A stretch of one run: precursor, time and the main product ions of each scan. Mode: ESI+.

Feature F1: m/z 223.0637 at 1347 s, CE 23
88.9771; 168
97.1196; 162
223.0637; 999

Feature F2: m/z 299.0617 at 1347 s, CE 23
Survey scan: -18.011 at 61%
99.9845; 419
160.8479; 426
225.1271; 875
244.2325; 427
299.0618; 999

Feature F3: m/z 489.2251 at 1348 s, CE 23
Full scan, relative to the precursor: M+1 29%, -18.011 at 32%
112.0056; 44
120.8555; 48
283.1697; 50
461.2359; 48
489.2254; 999

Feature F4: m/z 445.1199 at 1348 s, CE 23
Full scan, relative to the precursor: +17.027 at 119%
57.0845; 333
88.9066; 352
359.0277; 999

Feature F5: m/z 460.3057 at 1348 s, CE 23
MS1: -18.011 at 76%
76.9524; 999
100.9412; 834
124.1566; 919
175.0944; 930

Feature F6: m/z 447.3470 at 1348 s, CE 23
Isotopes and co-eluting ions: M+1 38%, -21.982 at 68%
107.0661; 926
233.0375; 804
371.7576; 851
429.1447; 999

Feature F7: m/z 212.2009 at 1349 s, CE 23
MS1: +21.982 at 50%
54.0549; 87
54.9527; 92
75.7394; 87
100.3498; 97
120.7996; 87
143.3228; 113
163.7351; 100
188.2739; 107
212.2007; 999

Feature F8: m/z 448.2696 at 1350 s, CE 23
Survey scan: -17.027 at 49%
54.0781; 440
62.0594; 438
86.8951; 412
93.0495; 541
125.0615; 419
138.0587; 414
141.8255; 510
162.9867; 445
264.0767; 436
273.7659; 440
295.1769; 405
306.8514; 999

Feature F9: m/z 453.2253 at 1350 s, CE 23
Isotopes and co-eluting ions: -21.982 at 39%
70.9720; 173
95.0302; 207
132.9068; 177
156.0682; 175
161.8666; 213
204.9188; 205
234.2439; 216
434.8212; 202
450.9391; 190
453.2235; 999

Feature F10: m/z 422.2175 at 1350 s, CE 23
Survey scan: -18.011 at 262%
50.5955; 891
53.7918; 825
83.8395; 674
83.9251; 999
109.3519; 844
133.5304; 899
160.6972; 799
260.9062; 755
266.4815; 749
301.9414; 950

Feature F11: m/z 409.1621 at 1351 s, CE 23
78.0752; 195
177.8390; 188
209.8123; 209
336.8028; 261
409.1622; 999

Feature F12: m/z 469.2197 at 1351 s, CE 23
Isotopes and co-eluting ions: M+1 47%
50.9890; 181
65.9271; 193
91.0467; 183
105.0797; 222
250.2292; 190
324.8084; 186
444.8550; 201
463.3308; 195
469.2202; 999

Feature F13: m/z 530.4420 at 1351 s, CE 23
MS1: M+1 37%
135.9306; 853
245.9781; 782
260.9690; 846
315.3260; 999
339.1482; 790
348.3985; 809
372.3905; 798
375.9741; 967

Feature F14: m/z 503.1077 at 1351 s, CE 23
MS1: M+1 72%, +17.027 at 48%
72.0087; 208
120.0176; 214
140.9025; 243
281.0506; 442
299.0618; 999
314.2282; 251
359.0290; 243
375.1460; 218
415.0374; 958

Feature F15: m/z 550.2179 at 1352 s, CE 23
137.8826; 817
145.8107; 999
235.9392; 860
258.1577; 802
333.1971; 945

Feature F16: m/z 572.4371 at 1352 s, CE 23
110.0852; 836
133.0863; 943
301.8926; 921
310.3836; 999
418.4165; 913

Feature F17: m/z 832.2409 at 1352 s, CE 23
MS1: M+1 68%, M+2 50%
221.0848; 195
239.0953; 141
256.8326; 86
281.0520; 137
299.0623; 417
355.0700; 999
359.0287; 143
407.3369; 77
415.0371; 158
429.0879; 205
503.1095; 119
535.1780; 80
563.0734; 110
632.6394; 82

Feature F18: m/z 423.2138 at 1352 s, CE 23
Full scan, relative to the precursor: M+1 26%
66.0332; 49
67.9640; 55
135.8788; 55
294.7573; 55
358.6661; 62
382.3495; 53
412.7062; 65
423.2139; 999

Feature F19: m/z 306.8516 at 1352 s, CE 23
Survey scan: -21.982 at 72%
51.0476; 124
65.0166; 109
84.9307; 122
121.9580; 123
124.8365; 113
164.9205; 999
171.0017; 126
176.0670; 123
220.0828; 110
306.8514; 959

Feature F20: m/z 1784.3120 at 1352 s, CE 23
159.7974; 747
164.3509; 969
167.6083; 950
212.7130; 865
531.8875; 819
541.4539; 852
834.2217; 860
956.4171; 901
1098.4900; 972
1157.3531; 999
1386.5521; 863

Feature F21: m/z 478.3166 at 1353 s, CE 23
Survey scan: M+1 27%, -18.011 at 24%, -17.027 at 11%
53.9674; 999
94.9590; 827
111.8606; 889
181.9156; 772
259.2612; 947
317.8853; 778
348.0223; 841

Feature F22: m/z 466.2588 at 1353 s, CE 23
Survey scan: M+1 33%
53.5195; 782
59.2935; 798
63.5960; 871
95.8121; 804
106.5099; 796
113.1754; 734
113.4486; 817
123.7242; 999
135.8381; 728
252.4324; 671
395.1978; 817

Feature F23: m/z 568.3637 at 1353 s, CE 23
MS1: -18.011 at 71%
87.9699; 884
122.1064; 978
171.8629; 916
178.0058; 854
360.8949; 899
479.1323; 999

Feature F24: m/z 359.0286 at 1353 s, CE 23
182.0101; 925
183.8818; 999
274.8461; 970

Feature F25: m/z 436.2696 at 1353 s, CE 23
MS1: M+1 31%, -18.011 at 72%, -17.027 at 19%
53.1101; 858
57.5160; 838
62.8389; 999
65.4162; 823
79.3130; 950
107.5136; 829
195.2744; 866
253.4534; 996
269.5110; 833

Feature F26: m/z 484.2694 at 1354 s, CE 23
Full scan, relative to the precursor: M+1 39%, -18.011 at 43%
55.3054; 634
63.8785; 645
64.4854; 694
72.6472; 664
79.7653; 620
97.2882; 604
107.6971; 692
131.6971; 730
186.4339; 692
350.2687; 701
484.2751; 999

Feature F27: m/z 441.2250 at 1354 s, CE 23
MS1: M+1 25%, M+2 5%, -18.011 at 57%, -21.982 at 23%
95.9180; 31
153.9893; 30
185.8007; 32
246.9567; 30
283.8285; 36
397.6606; 30
441.2244; 999

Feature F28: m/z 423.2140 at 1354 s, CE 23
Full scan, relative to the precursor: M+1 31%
50.9256; 792
60.0165; 925
107.1103; 866
130.0486; 830
142.9910; 849
179.8292; 999
246.8630; 840
248.2729; 911
373.4514; 884

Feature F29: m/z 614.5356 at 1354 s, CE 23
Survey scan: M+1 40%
125.9178; 568
144.8215; 519
151.1238; 509
296.9871; 518
314.6783; 572
357.0671; 999
394.1231; 624
507.4872; 596
527.4225; 598

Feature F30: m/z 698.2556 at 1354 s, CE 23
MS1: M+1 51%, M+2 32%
98.0143; 432
126.9834; 408
157.1045; 410
221.0845; 624
239.0959; 647
295.1041; 598
369.1230; 999
450.3746; 443

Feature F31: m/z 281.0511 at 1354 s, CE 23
152.1474; 471
207.2213; 498
250.9633; 416
281.0507; 999

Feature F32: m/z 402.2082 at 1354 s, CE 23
111.0533; 991
132.0468; 999
134.0863; 885
222.0777; 935
329.1458; 948

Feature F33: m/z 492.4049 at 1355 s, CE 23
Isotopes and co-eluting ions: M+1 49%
300.7845; 849
314.9118; 843
333.9187; 940
339.7903; 950
449.9857; 999

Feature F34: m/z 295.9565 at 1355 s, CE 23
51.3809; 863
55.4007; 967
60.6062; 863
68.2881; 928
95.6687; 902
109.0105; 881
153.0353; 999
238.2720; 959

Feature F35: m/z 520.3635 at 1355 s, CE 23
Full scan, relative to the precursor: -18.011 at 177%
55.6706; 891
55.7163; 789
57.4463; 897
58.4623; 867
62.1632; 908
70.8143; 888
111.0693; 842
114.1423; 866
114.2197; 999
129.2651; 762
166.3118; 876
232.4258; 860
232.6510; 844

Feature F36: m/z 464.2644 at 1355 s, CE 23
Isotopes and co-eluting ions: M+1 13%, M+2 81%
77.7830; 945
89.6558; 914
89.7121; 999
109.1680; 970
150.3098; 980
171.4820; 997
291.1363; 908
450.9686; 922
453.9445; 906

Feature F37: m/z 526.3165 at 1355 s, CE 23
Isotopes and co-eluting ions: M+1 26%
90.0884; 760
125.9237; 900
144.0564; 813
190.9709; 880
310.7134; 869
406.1706; 999
413.7789; 793

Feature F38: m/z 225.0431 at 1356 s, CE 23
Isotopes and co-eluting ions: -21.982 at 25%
54.0844; 285
141.1731; 278
222.0620; 354
223.1311; 345
225.0431; 999

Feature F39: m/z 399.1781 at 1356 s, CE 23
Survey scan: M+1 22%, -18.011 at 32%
55.4821; 14
75.3478; 16
116.7135; 16
117.8167; 17
120.4387; 14
149.2325; 14
163.9753; 18
348.1951; 19
399.1776; 999

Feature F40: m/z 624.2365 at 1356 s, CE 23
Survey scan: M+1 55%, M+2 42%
137.0373; 999
164.7992; 842
239.0953; 990
295.1041; 839
345.6558; 887

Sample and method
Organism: Homo sapiens
MS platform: Thermo Orbitrap Exploris 240
Sample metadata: material: cultured fibroblast cells; time: 48 hours post infection; treatment: mock infection; strain: HFF-hTERT fibroblasts; infection status: Uninfected; chromatography: Reversed phase; Phenomenex Kinetex C18 (100 x 2.1mm,2.6um)
Title: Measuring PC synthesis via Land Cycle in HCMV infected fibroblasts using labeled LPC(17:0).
